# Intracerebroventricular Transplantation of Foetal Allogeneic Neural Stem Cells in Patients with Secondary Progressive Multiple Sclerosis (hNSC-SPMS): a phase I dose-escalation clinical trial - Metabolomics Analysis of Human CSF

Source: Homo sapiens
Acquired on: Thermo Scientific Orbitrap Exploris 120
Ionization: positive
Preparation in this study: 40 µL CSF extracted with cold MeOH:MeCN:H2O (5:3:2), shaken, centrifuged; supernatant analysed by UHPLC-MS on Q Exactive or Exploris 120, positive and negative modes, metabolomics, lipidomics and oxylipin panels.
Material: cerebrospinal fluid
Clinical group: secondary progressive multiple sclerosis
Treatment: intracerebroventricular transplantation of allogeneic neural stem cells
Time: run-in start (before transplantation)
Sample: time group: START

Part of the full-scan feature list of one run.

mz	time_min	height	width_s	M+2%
263.0082	0.69	2.2e5	1	-
103.0392	0.69	2.2e5	2	-
87.0805	0.69	2.0e5	2	-
263.0268	0.69	1.2e5	1	-
340.9518	0.69	1.2e5	1	-
231.1451	0.70	4.7e5	1	-
354.0771	0.70	4.7e5	2	-
310.1132	0.70	4.4e5	2	-
115.0634	0.70	4.3e5	1	-
249.1557	0.70	3.6e5	1	-
133.0738	0.70	2.6e5	1	-
255.0971	0.70	2.3e5	1	-
117.0547	0.70	2.1e5	2	-
87.0441	0.70	1.7e5	2	-
146.1175	0.70	4.6e5	1	-
245.1356	0.70	2.9e5	1	-
83.0217	0.70	2.3e5	3	-
170.0326	0.70	2.0e5	2	-
335.0949	0.70	1.7e5	2	-
292.1027	0.70	1.6e5	2	-
579.1714	0.70	1.6e5	1	-
187.0576	0.71	7.0e5	1	-
244.0791	0.71	7.0e5	2	-
131.1180	0.71	3.5e5	1	-
220.0690	0.71	2.0e5	1	-
129.0547	0.71	1.5e5	2	-
235.0788	0.71	1.5e5	1	-
266.0747	0.71	1.2e5	1	-
246.1084	0.71	1.2e5	1	-
148.0604	0.71	7.6e5	1	-
256.0927	0.71	7.0e5	1	-
173.0420	0.71	7.0e5	1	-
245.0767	0.71	6.7e5	1	-
303.5738	0.71	6.0e5	1	-
304.5753	0.71	5.8e5	1	-
303.0738	0.71	5.5e5	1	-
153.0407	0.71	5.5e5	1	-
257.0743	0.71	5.3e5	1	-
291.0700	0.71	5.2e5	1	-
162.0760	0.71	5.1e5	1	-
283.1400	0.71	5.0e5	1	-
229.0319	0.71	4.7e5	1	-
177.0393	0.71	4.6e5	1	-
261.1444	0.71	4.5e5	1	-
302.5728	0.71	4.5e5	1	-
176.1281	0.71	4.5e5	1	-
233.1132	0.71	4.2e5	1	-
606.1413	0.71	4.1e5	1	-
302.0730	0.71	3.9e5	1	-
349.0617	0.71	3.6e5	1	-
608.1436	0.71	3.5e5	1	-
604.1387	0.71	3.4e5	1	-
605.1409	0.71	3.3e5	1	-
367.1498	0.71	3.3e5	1	-
295.0594	0.71	3.1e5	1	-
153.0658	0.71	3.1e5	1	-
224.1280	0.71	3.0e5	1	-
226.0684	0.71	3.0e5	1	-
111.0555	0.71	2.9e5	1	-
193.0971	0.71	2.8e5	2	-
189.0733	0.71	2.7e5	1	-
152.0472	0.71	2.7e5	2	-
143.0815	0.71	2.6e5	1	-
176.1029	0.71	2.5e5	2	-
102.1279	0.71	2.4e5	1	-
212.1029	0.71	2.3e5	1	-
172.1331	0.71	2.2e5	1	-
246.0907	0.71	2.2e5	1	-
218.9876	0.71	2.1e5	1	-
206.0117	0.71	2.1e5	1	-
106.0501	0.71	2.0e5	1	-
289.0406	0.71	2.0e5	1	-
190.0710	0.71	1.8e5	1	-
188.1281	0.71	1.8e5	1	-
150.9978	0.71	1.8e5	1	-
125.0710	0.71	1.6e5	1	-
133.0496	0.71	1.6e5	1	-
113.0347	0.71	1.5e5	1	-
165.0134	0.71	1.4e5	1	-
273.0483	0.71	1.4e5	1	-
186.0760	0.71	1.3e5	2	-
108.0810	0.71	1.1e5	1	-
142.0863	0.71	1.0e5	1	-
263.0163	0.71	1.0e5	2	-
172.0967	0.71	8.1e4	1	-
250.0379	0.71	8.0e5	1	-
242.9820	0.71	3.4e5	1	-
115.0504	0.71	2.9e5	1	-
182.9851	0.71	2.3e5	2	-
146.0812	0.71	2.2e5	2	-
173.0783	0.71	2.2e5	1	-
128.0707	0.71	2.2e5	4	-
94.0652	0.71	1.9e5	2	-
148.0427	0.71	1.6e5	1	-
158.1539	0.71	1.5e5	2	-
96.0446	0.71	1.4e5	1	-
432.0473	0.71	1.4e5	1	-
76.0393	0.71	1.2e5	2	-
173.1284	0.71	9.5e4	1	-
175.0015	0.71	9.5e4	1	-
111.0442	0.71	6.1e4	2	-
84.0445	0.72	6.7e5	33	-
132.9873	0.72	6.6e5	1	-
90.0551	0.72	4.3e5	3	-
217.1045	0.72	4.0e5	1	-
102.0552	0.72	3.0e5	68	-
269.2111	0.72	2.6e5	85	-
141.9586	0.72	2.5e5	2	-
210.0501	0.72	2.0e5	1	-
191.9621	0.72	1.7e5	4	-
272.0199	0.72	1.7e5	1	-
168.0639	0.72	1.5e5	2	-
260.1063	0.72	1.5e5	1	-
176.0294	0.72	1.4e5	1	-
151.0352	0.72	1.4e5	3	-
158.0812	0.72	7.3e4	7	-
99.0138	0.72	6.7e4	2	-
233.9822	0.72	6.0e4	1	-
253.2162	0.72	1.9e5	81	-
265.9981	0.72	1.7e5	1	-
285.2424	0.72	1.3e5	16	-
126.0551	0.72	1.2e5	68	-
272.2301	0.72	1.2e5	10	-
218.9197	0.72	1.1e5	1	-
230.0214	0.72	8.6e4	1	-
310.8758	0.72	7.9e4	1	-
267.1955	0.72	7.9e4	68	-
239.1489	0.72	7.6e4	2	-
195.1227	0.72	7.1e4	1	-
267.9951	0.72	6.8e4	1	-
207.0142	0.72	6.2e4	2	-
477.1464	0.73	2.6e5	11	22
496.8400	0.73	1.6e5	2	-
308.8786	0.73	7.9e4	1	-
405.1067	0.73	7.2e4	9	-
488.6554	0.73	5.4e4	5	-
552.8017	0.73	5.2e4	1	-
170.0811	0.73	5.1e4	2	-
498.8368	0.73	4.7e4	2	-
372.7380	0.73	1.8e5	4	-
316.7764	0.73	1.5e5	5	-
432.6938	0.73	9.6e4	5	-
370.7410	0.73	9.2e4	3	-
376.7322	0.73	7.4e4	3	-
220.1179	0.73	6.6e4	3	-
270.7976	0.73	5.5e4	3	-
434.6907	0.73	5.2e4	4	-
430.6967	0.74	1.2e5	4	-
188.0706	0.74	1.0e5	5	-
582.2076	0.74	8.6e4	4	-
170.9698	0.74	6.8e4	4	-
260.8149	0.74	5.8e4	3	-
272.7947	0.74	5.7e4	3	-
656.2263	0.74	4.9e4	3	-
428.6996	0.74	4.6e4	4	-
185.1284	0.75	1.2e5	2	-
205.0971	0.75	1.1e5	5	-
322.8758	0.76	5.6e4	2	-
320.8787	0.76	4.5e4	3	-
147.0029	0.77	2.3e5	2	-
204.9614	0.77	1.1e5	3	-
262.9201	0.77	8.2e4	2	-
264.9172	0.77	5.2e4	2	-
272.9489	0.77	4.9e4	3	-
110.5215	0.78	5.5e4	3	-
316.9388	0.78	1.3e5	3	-
189.8883	0.78	8.7e4	6	-
318.9359	0.78	4.7e4	4	-
189.9716	0.78	4.7e4	8	-
258.9801	0.79	2.8e5	3	-
208.8175	0.79	1.2e5	6	-
236.9982	0.79	6.7e5	4	-
322.7378	0.79	1.1e5	6	-
380.6965	0.79	6.1e4	6	-
268.7728	0.79	5.9e4	5	-
324.7347	0.80	1.4e5	6	-
133.9269	0.80	1.4e5	8	-
206.8204	0.80	1.3e5	6	-
266.7760	0.80	1.2e5	6	-
326.7316	0.80	1.0e5	5	-
264.7791	0.80	8.6e4	6	-
213.9829	0.80	6.2e4	6	-
191.8854	0.80	5.9e4	6	-
440.6523	0.80	5.1e4	5	-
382.6934	0.80	9.5e4	6	-
384.6904	0.80	6.8e4	6	-
176.9519	0.80	6.0e4	8	-
442.6491	0.80	4.8e4	5	-
131.9299	0.80	4.4e5	11	-
149.9404	0.80	3.6e5	10	-
110.5218	0.80	1.9e5	1	-
151.9374	0.80	1.1e5	11	-
125.9863	0.80	7.2e4	5	-
170.9610	0.81	1.2e5	8	-
173.9568	0.81	6.4e4	7	-
212.0430	0.81	5.1e4	8	-
101.0105	0.82	5.1e4	6	-
82.5372	0.82	7.2e5	6	-
127.9795	0.82	3.1e5	4	-
105.5200	0.82	2.9e5	5	-
